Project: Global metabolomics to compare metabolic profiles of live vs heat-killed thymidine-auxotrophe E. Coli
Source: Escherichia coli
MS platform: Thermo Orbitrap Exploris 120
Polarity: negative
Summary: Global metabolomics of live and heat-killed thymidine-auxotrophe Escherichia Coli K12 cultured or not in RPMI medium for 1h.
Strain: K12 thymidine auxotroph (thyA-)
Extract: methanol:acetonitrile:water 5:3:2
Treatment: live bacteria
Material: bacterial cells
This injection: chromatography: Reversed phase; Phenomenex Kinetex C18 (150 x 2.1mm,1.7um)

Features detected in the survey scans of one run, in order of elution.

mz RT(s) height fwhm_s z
127.001 2 2.9e5 3 -
117.929 3 1.6e5 3 -
103.040 3 1.6e5 2 -
134.895 4 4.0e5 1 -
156.895 5 2.1e5 30 -
127.001 6 2.8e5 3 -
126.965 7 5.7e5 3 -
158.893 7 1.5e5 7 -
112.986 7 3.6e5 7 -
117.929 7 1.6e5 3 -
75.009 7 1.3e5 9 -
159.894 8 2.5e5 2 -
136.892 8 1.7e5 1 -
158.893 8 1.4e5 2 -
159.894 9 2.3e5 3 -
121.030 9 9.1e4 17 1
117.929 9 1.4e5 5 -
162.893 10 3.5e5 2 -
194.906 10 1.9e5 5 -
127.001 11 2.9e5 6 -
202.987 11 2.7e5 28 -
136.892 11 1.3e5 1 -
158.893 11 1.4e5 4 -
102.957 13 1.1e5 2 -
163.953 13 1.0e5 5 -
162.893 13 3.6e5 3 -
136.892 13 1.5e5 3 -
112.986 14 3.7e5 2 -
98.025 14 8.8e4 15 -
126.965 14 6.1e5 6 -
102.957 14 1.1e5 2 -
112.999 14 8.5e4 11 -
162.893 15 3.5e5 2 -
127.001 15 3.1e5 4 -
134.895 15 5.0e5 2 -
160.893 15 2.5e5 1 -
161.894 15 1.4e5 3 -
159.894 15 2.3e5 4 -
134.895 15 3.9e5 1 -
163.953 16 1.1e5 3 -
136.892 17 1.2e5 3 -
102.957 17 1.2e5 4 -
172.994 18 6.3e4 28 -
93.021 19 1.3e5 2 -
161.894 19 1.3e5 1 -
162.893 20 3.5e5 3 -
75.009 20 1.2e5 7 -
102.957 20 1.1e5 1 -
158.893 20 1.2e5 4 -
136.892 21 1.3e5 1 -
135.043 21 7.9e4 1 -
134.895 21 4.7e5 2 -
120.032 21 3.3e5 24 -
93.021 21 1.3e5 2 -
112.986 22 3.6e5 10 -
163.953 22 1.1e5 8 -
102.957 22 1.2e5 4 -
158.893 22 1.1e5 1 -
136.892 23 1.6e5 4 -
126.965 24 5.7e5 2 -
136.892 24 1.5e5 2 -
121.030 24 7.9e4 4 -
126.965 25 5.9e5 1 -
98.025 25 7.4e4 2 -
159.894 25 2.0e5 3 -
102.957 25 1.1e5 1 -
127.001 26 3.1e5 9 -
158.893 27 1.3e5 3 -
126.965 27 5.7e5 2 -
102.957 27 1.1e5 3 -
117.929 27 1.6e5 20 -
98.025 27 8.3e4 2 -
127.001 28 2.8e5 4 -
116.972 28 7.2e4 3 -
134.895 28 4.8e5 2 -
134.895 29 4.0e5 2 -
194.906 29 2.5e5 18 -
162.893 29 3.2e5 9 -
163.840 29 7.4e4 2 -
165.837 29 6.6e4 3 -
83.025 29 2.3e5 1 -
524.627 30 4.2e5 2 2
606.655 30 3.6e5 2 2
66.185 30 2.8e5 2 -
438.584 30 2.0e5 2 2
560.145 30 1.8e5 2 2
66.241 30 1.3e5 2 -
719.500 30 1.2e5 2 3
665.482 30 1.2e5 2 3
147.959 30 1.2e5 35 -
623.623 30 1.1e5 2 2
617.646 30 8.7e4 2 2
678.497 30 8.3e4 2 3
598.657 30 7.3e4 2 -
516.629 30 6.9e4 2 2
158.893 30 1.4e5 7 -
614.148 30 5.7e5 2 3
860.221 30 2.8e5 2 2
161.894 30 1.4e5 8 -
722.183 30 1.4e5 2 3
932.716 30 1.2e5 2 2
627.497 30 8.1e4 2 -
100.934 30 8.1e4 4 -
89.885 30 7.7e4 2 -
89.848 30 6.9e4 2 -
573.145 30 6.6e4 2 -
822.627 30 5.9e5 2 3
678.096 30 3.0e5 2 1
579.027 30 2.9e5 2 1
941.247 30 2.7e5 2 2
840.698 30 2.0e5 2 2
620.054 30 1.5e5 2 1
627.163 30 1.4e5 2 -
289.010 30 8.1e4 2 -
779.194 30 7.9e4 2 2
560.130 30 6.9e4 2 3
330.547 31 3.2e5 2 2
159.894 31 2.3e5 7 -
141.017 31 2.2e5 5 -
339.046 31 1.8e5 2 2
662.101 31 1.6e5 2 1
234.976 31 4.7e5 13 -
127.001 31 2.6e5 3 -
365.028 31 1.0e5 2 2
906.228 31 5.2e5 2 2
657.834 31 1.1e5 2 3
312.450 31 8.6e4 3 -
604.151 31 8.2e4 2 3
917.219 31 7.0e4 1 -
78.959 31 5.4e5 1 -
844.723 31 4.3e5 2 2
603.816 31 1.5e5 1 -
616.831 31 1.4e5 2 3
377.034 31 1.0e5 2 2
115.004 32 7.0e5 2 1
542.103 32 6.7e5 2 1
925.750 32 4.4e5 2 2
763.697 32 2.9e5 2 2
71.014 32 2.0e5 2 -
174.041 32 1.7e5 2 -
262.973 32 1.5e5 2 -
305.069 32 1.2e5 2 -
794.619 32 1.2e5 1 3
611.145 32 1.1e5 2 -
276.988 32 8.4e4 2 -
562.813 32 7.7e4 2 -
764.050 32 7.0e4 2 -
670.849 32 6.6e4 2 3
83.025 32 2.5e5 5 -
206.968 32 2.4e5 2 -
864.245 32 2.1e5 2 2
587.030 32 1.7e5 2 -
386.016 32 1.2e5 3 -
67.342 32 1.1e5 2 -
945.272 32 7.9e4 2 2
702.193 32 7.3e4 2 1
215.937 32 6.3e4 2 -
73.029 32 6.2e5 2 -
302.534 32 2.7e5 2 -
232.940 32 2.3e5 2 -
628.056 32 1.2e5 2 -
783.219 32 1.1e5 2 2
481.977 32 8.6e4 4 -
216.945 33 4.0e5 2 -
442.017 33 3.2e5 4 -
590.080 33 1.7e5 2 1
216.854 33 1.2e5 5 -
547.037 33 7.8e4 2 -
118.016 33 6.6e4 24 -
618.086 33 7.4e5 2 1
303.049 33 3.1e5 2 -
87.009 33 1.5e5 5 -
505.989 33 1.3e5 4 -
836.630 33 1.1e5 3 3
432.558 33 1.1e5 3 -
259.022 33 4.8e5 2 1
191.020 33 4.3e5 2 -
289.033 33 3.1e5 2 -
285.911 33 2.1e5 2 -
267.900 33 1.6e5 1 -
164.957 33 1.2e5 1 -
473.027 33 1.1e5 2 -
382.550 33 8.9e4 2 -
261.038 33 8.4e4 3 -
491.038 33 8.3e4 1 -
264.906 33 7.6e4 1 -
197.895 33 3.9e5 1 -
213.908 33 8.0e4 1 -
482.961 33 6.9e4 5 -
199.893 33 6.5e4 1 -
547.074 34 5.1e5 2 1
334.958 34 3.0e5 2 -
198.918 34 3.0e5 2 -
401.016 34 2.3e5 3 -
266.005 34 1.9e5 2 -
523.999 34 1.7e5 2 -
356.999 34 1.7e5 1 -
233.078 34 1.3e5 3 -
840.045 34 1.2e5 2 -
264.943 34 7.8e4 2 -
